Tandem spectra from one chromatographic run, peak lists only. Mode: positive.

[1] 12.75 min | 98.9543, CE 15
#mass	abundance %
58.279	100

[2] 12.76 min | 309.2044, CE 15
#mass	abundance %
79.002	38
89.929	32
98.016	41
145.057	37
202.157	34
209.871	33
242.798	52
256.137	41
285.099	100
309.202	47

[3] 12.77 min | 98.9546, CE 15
#mass	abundance %
52.598	100
68.615	72
77.752	89

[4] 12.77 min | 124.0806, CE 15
#mass	abundance %
53.472	92
124.079	100

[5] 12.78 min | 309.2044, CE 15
#mass	abundance %
119.078	100
126.986	41
200.969	29
218.135	26
239.140	30
266.132	32
268.134	38
294.164	35
297.206	42
309.201	85

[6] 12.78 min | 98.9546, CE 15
#mass	abundance %
57.015	93
86.977	100

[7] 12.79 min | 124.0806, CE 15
#mass	abundance %
124.079	56
124.086	81
124.106	100

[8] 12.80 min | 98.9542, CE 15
#mass	abundance %
56.063	72
57.031	50
61.948	47
62.913	100
64.971	83
68.055	69
87.033	56
87.997	47

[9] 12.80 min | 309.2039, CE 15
#mass	abundance %
130.058	29
133.009	65
159.085	29
173.084	38
174.095	43
211.928	40
225.126	83
245.217	34
252.160	44
309.206	100

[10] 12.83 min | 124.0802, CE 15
#mass	abundance %
96.048	100

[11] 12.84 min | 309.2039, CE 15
#mass	abundance %
91.049	60
123.111	79
183.059	62
193.132	70
235.182	62
241.149	58
251.025	79
269.060	83
294.164	58
295.299	100

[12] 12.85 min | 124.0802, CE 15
#mass	abundance %
50.553	100
112.067	94

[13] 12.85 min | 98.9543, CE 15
#mass	abundance %
52.005	39
57.066	56
66.931	49
69.979	51
72.964	40
75.030	100
82.992	42
87.991	72
90.870	63
91.879	42

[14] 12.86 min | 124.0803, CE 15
#mass	abundance %
55.755	22
80.019	100
84.059	35
115.690	63
124.079	83

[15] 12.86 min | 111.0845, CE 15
#mass	abundance %
77.080	28
81.039	29
111.083	100

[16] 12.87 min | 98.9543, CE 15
#mass	abundance %
99.070	100

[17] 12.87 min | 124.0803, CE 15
#mass	abundance %
108.051	16
109.032	61
109.069	31
124.078	100

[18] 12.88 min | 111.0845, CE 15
#mass	abundance %
71.245	45
97.947	43
98.955	100

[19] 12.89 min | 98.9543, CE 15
#mass	abundance %
51.977	40
52.065	30
54.912	33
59.035	44
69.029	100
70.070	65
71.050	28
75.047	26
88.996	28
93.016	61

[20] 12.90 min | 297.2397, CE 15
#mass	abundance %
81.062	47
96.050	27
107.082	34
147.059	29
174.071	30
178.996	42
194.134	27
231.136	28
279.042	27
297.241	100

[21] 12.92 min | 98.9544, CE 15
#mass	abundance %
53.001	46
55.057	64
55.900	44
63.884	77
63.925	69
81.049	49
89.073	46
92.873	69
96.132	75
98.953	100

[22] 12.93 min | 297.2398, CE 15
#mass	abundance %
135.074	19
137.874	29
138.986	21
139.083	20
185.082	20
200.868	17
215.009	28
227.049	22
259.772	21
297.240	100

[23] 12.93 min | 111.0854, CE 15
#mass	abundance %
100.948	34
104.947	55
111.087	100

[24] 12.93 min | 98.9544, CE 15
#mass	abundance %
95.206	100

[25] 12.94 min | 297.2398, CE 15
#mass	abundance %
137.101	48
139.081	48
195.092	82
210.877	100
237.035	45
252.997	55
269.223	94
278.234	48
281.062	52
297.239	83

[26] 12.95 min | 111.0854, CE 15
#mass	abundance %
81.038	33
84.938	33
93.039	25
98.953	47
102.949	100
111.082	28

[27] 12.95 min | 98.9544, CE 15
#mass	abundance %
51.955	100
58.040	33
72.025	33
73.105	36
74.945	64
76.889	52
81.022	74
81.038	45
96.901	64

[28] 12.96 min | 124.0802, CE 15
#mass	abundance %
66.921	26
81.037	47
84.058	83
109.068	43
112.054	93
114.912	100
124.079	84

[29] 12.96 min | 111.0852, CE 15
#mass	abundance %
96.050	24
98.953	56
99.068	24
99.955	21
111.087	100

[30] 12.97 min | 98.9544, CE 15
#mass	abundance %
53.467	100

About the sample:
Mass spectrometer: Waters SYNAPT G2-S
